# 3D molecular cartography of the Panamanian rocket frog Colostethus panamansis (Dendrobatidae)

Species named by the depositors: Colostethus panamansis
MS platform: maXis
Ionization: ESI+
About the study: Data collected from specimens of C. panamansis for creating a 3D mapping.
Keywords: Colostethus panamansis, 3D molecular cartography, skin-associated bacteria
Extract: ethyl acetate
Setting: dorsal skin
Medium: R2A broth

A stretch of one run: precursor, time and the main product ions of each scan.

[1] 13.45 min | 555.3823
136.0649;33.0 159.0007;27.5 163.1571;20.8 176.1175;24.0 184.0416;26.0 207.1064;22.5 209.0800;25.4 224.0585;20.8 225.0398;21.6 225.1020;21.0 228.2035;27.8 231.0358;27.5 232.0751;23.4 237.1063;55.3 239.1263;29.8 243.1177;23.7 251.0862;21.6 253.1002;24.9 256.1871;21.6 261.1093;24.9 271.2735;32.2 282.2845;43.0 301.1292;22.8 302.2161;23.4 311.1080;21.6 325.1053;24.6 371.2166;21.6 373.0977;21.6 374.1034;33.3 435.1469;31.0 540.2173;21.9 552.6308;27.5 553.2890;31.0 553.3759;100.0 553.7437;27.2 553.8822;47.1

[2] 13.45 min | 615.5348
109.1019;40.5 132.9848;34.7 135.1477;27.5 139.1018;33.7 147.9964;25.4 149.0354;29.2 195.1034;38.5 210.0834;26.8 215.1048;29.9 221.0942;27.1 239.0963;32.6 266.1715;37.5 272.9969;25.1 279.2534;44.3 299.0540;24.4 301.0681;25.4 316.9947;42.2 318.0014;24.4 322.2947;24.4 325.9254;30.2 364.2463;24.1 367.1679;27.8 376.3255;39.9 432.3083;24.4 457.4133;28.5 495.2347;23.7 497.1764;24.7 527.1539;35.7 553.2216;30.9 559.5176;100.0 561.2432;25.8 561.4838;33.3 578.4868;23.7 613.4788;53.6 613.5564;48.4 613.6118;34.4

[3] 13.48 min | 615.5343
125.0618;100.0 177.0975;47.2 181.0809;42.8 188.0709;52.2 189.0556;42.8 195.0007;50.9 211.0583;47.8 214.9769;61.0 218.0783;56.6 237.1913;71.7 263.1236;62.3 266.1801;69.9 291.9777;50.3 294.1790;61.0 300.0729;44.7 302.1428;51.6 311.1408;45.3 325.1331;68.6 327.0915;51.6 330.1989;43.4 341.1579;65.4 345.1962;49.1 357.0783;57.9 369.1697;42.2 394.2560;50.9 427.1928;45.3 493.3144;45.9 496.2888;50.3 501.2300;45.9 503.2391;42.2 539.2695;48.4 559.5137;73.6 613.5580;81.8

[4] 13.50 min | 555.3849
95.0847;77.2 115.0731;57.0 137.0599;59.4 149.0226;35.2 153.0463;33.8 185.0394;52.6 193.0797;34.8 209.1137;38.1 224.0607;34.3 225.0653;43.5 227.2013;32.8 237.1058;85.5 238.1111;43.0 244.2006;46.4 251.1321;38.1 279.1613;32.3 283.2560;36.2 285.0199;52.2 299.0482;48.8 313.2227;63.3 317.1703;40.6 343.1365;32.8 352.1764;44.4 352.3246;34.3 355.0667;100.0 431.3517;48.3 498.2273;36.2 499.2497;34.3 552.6246;36.2 553.3706;85.5 553.4642;34.8

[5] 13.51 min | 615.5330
99.0456;60.2 106.0730;46.8 123.0794;47.4 140.1192;63.8 160.0036;46.2 164.1122;41.5 195.0977;46.2 196.0659;48.0 223.0900;45.6 243.1552;41.5 251.1106;39.2 266.1764;44.5 279.1188;44.5 283.1160;42.1 283.2923;39.2 285.1342;50.3 295.1157;47.4 321.1534;49.1 361.2825;50.3 367.1660;41.5 376.3135;53.2 385.1768;42.7 429.0307;73.7 455.1866;48.0 469.1820;41.5 518.2805;43.3 525.3913;50.9 559.5151;100.0 561.5194;42.1 576.9699;48.0 613.3552;51.5 613.4310;63.2

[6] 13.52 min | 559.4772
97.0641;50.5 101.0588;48.0 102.0909;38.8 108.0695;60.7 109.0643;35.2 140.0632;35.2 169.0433;43.4 181.0807;50.5 183.0932;43.4 195.0991;62.7 220.1458;45.4 223.0570;70.9 238.0505;48.5 276.1645;37.3 277.2175;38.8 357.1997;62.3 365.2024;46.4 367.2444;49.0 425.2423;38.8 440.1139;37.3 442.2484;47.5 460.3532;39.3 485.2175;37.3 556.1776;35.2 556.4197;77.1 557.4380;56.6 557.4832;34.7 559.4708;100.0

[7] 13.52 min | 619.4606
141.0542;12.9 159.1028;19.0 169.0871;13.7 181.1165;13.7 182.0531;21.4 197.0789;19.4 217.1142;17.6 230.0995;15.6 265.1417;12.9 266.1293;18.4 266.1714;100.0 273.1470;15.0 286.2792;15.9 289.9380;13.9 295.1863;13.9 321.0335;14.2 349.9672;16.5 352.9418;12.9 361.9788;13.5 374.3158;13.1 376.3192;80.1 379.2016;13.5 380.1732;12.9 387.2234;21.2 394.3287;16.3 475.9915;23.7 503.3024;25.6 540.0094;46.7 558.0159;38.5 559.5175;76.5 563.4718;16.5 572.2402;15.9 616.5836;72.7 617.3392;15.2 617.4857;27.1 617.5821;56.7

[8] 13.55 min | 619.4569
123.0663;21.2 143.0846;22.5 162.1133;22.3 177.0833;19.0 181.0844;30.3 209.0822;21.9 248.9776;16.9 255.1214;18.6 266.1676;100.0 289.9478;21.5 290.9198;18.6 291.9361;20.0 338.2319;16.9 339.1713;18.4 349.2443;25.4 373.2020;20.6 375.1679;18.4 376.3191;64.1 377.3279;44.8 393.1453;20.2 393.9730;32.0 411.2924;27.0 437.2122;23.9 475.9920;26.2 477.9914;38.8 540.0054;79.0 558.0248;54.6 559.5098;47.0 560.5110;42.7 573.3596;19.6 604.4450;18.6 615.5629;17.3 616.5955;67.2 617.3264;41.9 617.4774;34.2 617.5756;34.8

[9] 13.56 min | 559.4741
154.0874;56.4 173.0749;51.5 183.0689;41.1 197.0730;87.7 197.1170;54.6 209.0735;43.5 211.0966;44.8 217.0755;47.2 217.0978;56.4 227.0416;49.1 275.1620;60.7 357.0595;51.5 372.1939;41.7 471.2879;41.1 489.3465;47.2 510.2555;47.8 515.3025;57.6 557.4426;100.0

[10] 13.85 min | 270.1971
96.0812;4.3 98.0601;11.7 112.0746;6.3 123.0814;3.9 125.0999;4.0 140.1057;6.9 166.0855;3.5 167.0659;3.3 167.1160;19.5 168.1003;31.6 168.1304;3.2 169.0875;8.1 169.0993;9.4 207.1470;15.6 224.1247;3.6 225.1578;100.0 226.1513;28.9 231.1595;3.0 242.1213;3.7

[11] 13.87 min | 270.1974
98.0605;11.3 100.0771;3.4 111.0785;4.4 120.0882;3.5 124.0992;3.2 126.0888;3.3 130.0619;3.1 140.1059;25.1 167.1150;26.7 168.1013;45.8 169.0880;10.6 174.1046;4.1 175.1484;3.1 177.0680;5.4 179.1155;8.2 180.1390;5.5 207.1470;16.3 224.1258;15.2 225.1586;100.0 226.1473;22.2 228.1475;4.9

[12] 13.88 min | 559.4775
107.0123;14.8 143.0871;18.4 158.1221;19.6 182.1898;27.1 217.0412;13.8 225.0616;22.1 232.1101;15.8 247.1758;18.4 249.1118;16.8 250.1115;15.8 255.2433;16.8 265.1088;21.3 269.1512;19.6 273.1806;100.0 277.0464;14.2 277.1449;15.2 291.1179;15.4 293.1415;25.3 305.2050;14.6 310.9880;13.8 374.2156;16.6 379.1366;14.2 421.3351;15.0 499.3583;14.6 524.8339;19.8 544.6210;13.6 557.0103;17.8 557.4954;22.3

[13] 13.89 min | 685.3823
101.0684;44.6 123.0414;100.0 123.0805;31.8 123.1134;34.3 132.9837;33.5 151.0715;49.6 162.1043;35.1 167.0545;80.2 175.1077;43.8 179.1004;31.0 183.1758;36.8 217.0883;33.1 233.1138;33.9 237.1083;39.7 303.0222;45.1 303.0604;31.4 305.2202;32.6 311.1473;32.2 359.0282;42.1 369.1820;37.2 414.1938;32.6 420.3462;34.3 424.2690;31.8 429.0760;58.7 430.0867;64.1 431.0738;37.2 499.3777;53.3 541.5227;36.0 569.4660;47.9 572.2411;33.1 592.2579;31.0 597.3191;31.4 597.5569;32.6 628.5421;34.7 682.2692;69.0 683.2865;31.8

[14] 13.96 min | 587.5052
101.0702;100.0 123.0426;32.3 137.0546;35.0 149.0927;46.4 165.0428;34.1 175.0036;33.2 175.0355;37.3 175.1263;36.4 186.0934;37.3 193.0821;38.7 197.0848;31.8 218.1335;35.5 221.1815;32.3 223.0967;32.7 235.1360;39.1 251.1105;47.3 266.1101;36.8 290.1113;40.5 299.1241;40.0 315.1523;78.2 318.2090;54.5 332.1928;31.8 344.2012;32.7 369.1836;47.3 382.1373;40.9 385.1333;36.4 409.2946;32.3 419.0054;35.9 442.3367;37.7 451.2213;45.0 482.1758;35.0 506.2138;36.8 530.4474;36.4 531.4863;42.3 569.4584;34.1 585.5468;50.9

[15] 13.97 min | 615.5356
145.0802;39.8 167.0564;30.9 172.0108;28.3 197.0504;25.6 204.0572;33.5 221.0697;29.7 221.1192;38.7 223.0943;27.9 225.1094;53.2 229.1467;29.0 260.0587;29.7 300.2900;33.1 305.2461;29.0 341.2264;25.6 349.1646;41.3 357.1960;26.8 372.9339;28.6 382.1176;37.2 405.1924;25.3 409.1493;24.9 429.2797;24.9 437.1742;25.3 441.0663;25.3 495.3354;37.9 503.4325;27.5 514.2062;29.0 542.1980;25.6 557.2610;27.5 559.5220;37.2 595.4677;27.5 611.3755;34.2 612.4536;29.4 613.0818;29.0 613.5469;100.0

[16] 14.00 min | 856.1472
219.1673;9.9 223.0677;23.7 224.0672;16.2 225.0555;21.7 227.0455;11.9 239.0900;19.7 285.0112;15.5 287.0075;27.9 295.2139;11.9 299.0644;75.6 301.0649;27.1 303.0569;10.9 315.1531;18.9 341.0241;22.2 342.0150;12.3 343.0150;10.4 355.0682;80.3 356.0699;82.7 357.0698;100.0 358.0710;54.4 359.0235;28.1 359.0733;27.5 360.0254;31.2 361.0261;33.6 362.0243;15.9 371.0981;46.2 373.0982;29.6 375.0841;23.2 417.0249;10.6 429.0794;28.3 430.0856;30.5 431.0916;17.1 432.0870;15.2 446.1228;10.4 448.1219;19.9 506.1116;12.0

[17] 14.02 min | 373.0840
257.1485;26.3 259.0822;3.2 315.1532;100.0 316.1561;18.3 333.1648;3.1

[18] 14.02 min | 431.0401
137.0992;3.4 139.0788;4.3 140.0330;3.6 147.1178;3.4 203.0997;4.3 217.0694;3.6 227.1311;3.8 249.0441;3.1 257.1518;22.4 258.1508;3.1 275.1488;3.6 296.1378;3.3 315.1541;100.0 316.1555;8.6 317.1683;3.1 329.1681;5.5 374.1411;3.9 388.2683;3.2 429.3116;11.6 429.3818;3.9

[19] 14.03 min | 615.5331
101.0721;37.6 157.0378;26.7 167.0712;27.8 172.0279;30.7 175.1063;25.6 180.1123;31.8 199.1456;26.0 201.0258;25.3 211.0948;37.2 236.1627;39.7 253.1008;43.7 255.1170;25.6 285.0624;26.4 288.7473;28.9 291.1194;48.8 295.1404;29.2 299.2347;32.5 315.1502;100.0 316.1561;62.1 322.1248;42.6 325.1249;35.4 343.2091;26.7 351.1403;31.4 370.2014;34.3 383.1624;33.9 387.2165;31.8 419.3318;28.9 466.4110;31.1 558.0599;36.1 559.5156;67.9 560.5001;37.9 561.3146;32.1 567.2491;34.3 573.3540;29.6 575.3151;26.7 613.5523;84.5

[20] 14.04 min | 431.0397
123.0394;3.6 163.0342;3.4 175.0696;3.3 257.1490;18.6 258.1528;4.0 271.1612;4.5 302.1245;3.2 315.1151;4.4 315.1540;100.0 316.1604;14.4 361.0433;3.5 372.2445;3.4 373.2666;3.5 384.2807;4.3 387.2274;3.5 413.3014;3.2

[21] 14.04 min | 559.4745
121.0988;25.1 131.0089;18.7 143.1259;27.5 144.0704;24.0 165.1101;20.0 177.1191;25.9 181.0508;21.6 195.1623;26.7 219.1029;27.5 251.0445;27.2 252.1273;28.5 253.1046;22.1 315.1546;100.0 316.1566;44.3 319.1612;20.3 327.1392;21.3 331.1863;22.1 357.2029;25.9 357.2444;18.9 375.0107;20.0 379.0003;22.9 385.1355;17.9 387.2053;18.7 423.0913;23.2 493.0466;18.4 515.0320;18.7 515.3066;20.3 516.3969;17.9 557.3686;19.5 557.4438;33.3 557.4933;56.5

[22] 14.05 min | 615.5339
119.9953;22.7 133.0832;21.5 162.9994;20.6 177.0881;27.7 203.0261;34.2 207.1438;56.6 213.1601;27.4 219.1360;23.6 221.1195;25.4 225.0428;23.0 237.0718;33.3 239.0889;34.2 249.1183;24.5 255.2102;25.6 267.0183;33.6 288.0555;21.5 315.1530;100.0 332.9940;20.9 373.1108;20.3 410.1891;30.1 416.2718;25.4 421.1939;25.1 425.2187;22.7 443.1906;31.0 487.2366;20.6 509.1366;25.4 559.5129;51.6 560.5169;52.8 567.8897;28.6 599.4984;22.1 611.9357;38.0 612.4360;20.6 613.3607;20.9 613.4203;35.7 613.4741;36.3 613.5281;38.6

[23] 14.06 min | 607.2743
101.0698;6.7 135.0047;8.2 137.0953;6.7 138.0645;5.9 181.0882;10.9 209.0838;7.4 216.9197;5.9 231.0833;6.2 254.8250;6.3 255.0619;5.5 259.0912;5.8 261.1619;6.1 262.1685;6.1 313.1927;5.5 315.1513;100.0 316.1521;13.6 317.0966;8.2 333.1620;7.8 341.2597;5.7 351.1988;6.8 359.1082;5.7 435.3106;5.8 436.2132;6.8 447.3876;5.6 478.1833;5.8 479.0336;7.5 484.1833;6.7 492.1700;6.4 567.2902;5.8 574.3898;5.8 604.4394;15.0 605.3398;6.1 605.4196;6.7

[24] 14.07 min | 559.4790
140.9073;11.5 145.0897;18.0 148.0853;13.9 154.9344;12.4 158.9595;12.7 175.0368;12.0 181.0280;14.3 191.1786;13.2 192.0372;13.2 195.1010;13.1 197.1201;22.5 209.0720;13.9 229.0516;14.3 231.1031;19.2 234.0179;14.1 251.0285;12.5 269.9597;13.4 274.1834;11.5 282.1060;13.9 289.0959;12.4 297.1246;11.5 315.1559;100.0 335.1611;14.8 362.0612;19.4 390.2130;11.7 391.1292;15.8 401.0484;16.7 444.2125;11.5 457.2720;13.9 473.4025;12.2 503.2292;17.2 503.3841;18.7 503.4139;18.4 516.3146;11.5 557.4540;27.1

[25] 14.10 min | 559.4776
99.0402;49.4 124.0853;42.0 125.0198;54.0 131.0078;73.6 148.9287;44.2 174.0401;55.8 176.0656;50.6 183.1869;48.3 195.0964;56.3 196.0985;41.4 201.0464;58.6 205.0852;40.2 207.0224;49.4 216.9241;42.5 232.0489;47.7 235.0888;63.8 238.1232;60.9 239.1213;66.1 240.0866;45.4 245.1577;46.0 251.0298;52.3 255.1398;44.8 258.8179;42.5 259.0332;42.5 283.1284;56.3 297.0361;58.0 298.1129;46.0 328.2752;46.0 384.1783;53.4 399.2026;52.3 415.0018;49.4 443.2583;42.0 467.2607;50.6 489.3716;45.4 499.2609;39.6 557.4407;100.0

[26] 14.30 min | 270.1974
98.0607;5.4 103.1238;4.1 126.0893;3.4 140.1042;27.3 141.1019;4.5 150.0906;5.6 162.0802;3.2 167.1162;17.3 168.1016;31.9 169.0852;3.4 169.1054;4.4 179.1183;4.3 207.1491;28.7 208.1499;5.3 224.0955;3.5 225.1594;100.0 226.1595;16.6 230.1432;4.6 235.1599;3.0 254.2854;4.5

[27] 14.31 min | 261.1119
100.0905;33.6 112.0758;38.8 118.0802;30.0 133.0524;38.0 133.1024;35.6 136.0738;28.0 155.0889;44.8 161.0645;32.8 161.1071;28.4 161.1275;28.4 163.0816;46.0 198.0431;28.8 204.1020;44.0 209.0272;31.6 215.1059;30.4 222.1129;28.0 227.0702;33.2 228.9514;28.4 241.1123;32.4 252.1242;100.0 254.2890;33.6

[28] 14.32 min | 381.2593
100.9771;5.2 103.1183;6.3 108.0787;5.0 112.0722;12.6 126.0916;17.7 149.8572;5.0 157.1374;8.0 166.0882;5.5 178.1251;5.2 180.1070;11.7 200.8565;5.7 206.1240;6.6 207.1217;5.5 209.0781;5.5 215.0793;5.5 224.0870;6.5 225.1641;16.7 234.1125;52.0 235.1188;9.2 235.1397;9.8 236.1285;9.3 237.1298;5.0 251.1338;5.1 259.1062;5.1 263.1398;13.8 263.1742;5.9 279.1659;13.0 291.1696;67.2 292.1785;10.3 296.2035;5.3 322.2069;12.3 326.9612;5.1 336.1620;5.2 336.2278;100.0 336.3235;5.7 337.2272;30.9

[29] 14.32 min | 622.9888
103.1240;6.1 289.9404;6.8 311.9452;4.4 329.9519;9.7 331.9518;16.4 333.9552;4.9 351.9585;8.0 353.9507;5.6 371.9565;4.8 373.9638;5.3 393.9698;24.3 395.9581;5.4 411.9817;5.9 413.9769;13.9 415.9735;14.2 416.9588;4.4 455.9828;14.6 456.9896;4.4 475.9914;21.8 476.9924;4.5 477.9894;38.9 478.9872;5.3 540.0068;100.0 541.0120;10.6 558.0143;32.6 559.0234;7.2

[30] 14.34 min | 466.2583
251.2364;3.4 294.2810;11.7 295.2866;4.0 325.2720;100.0 326.2749;16.4
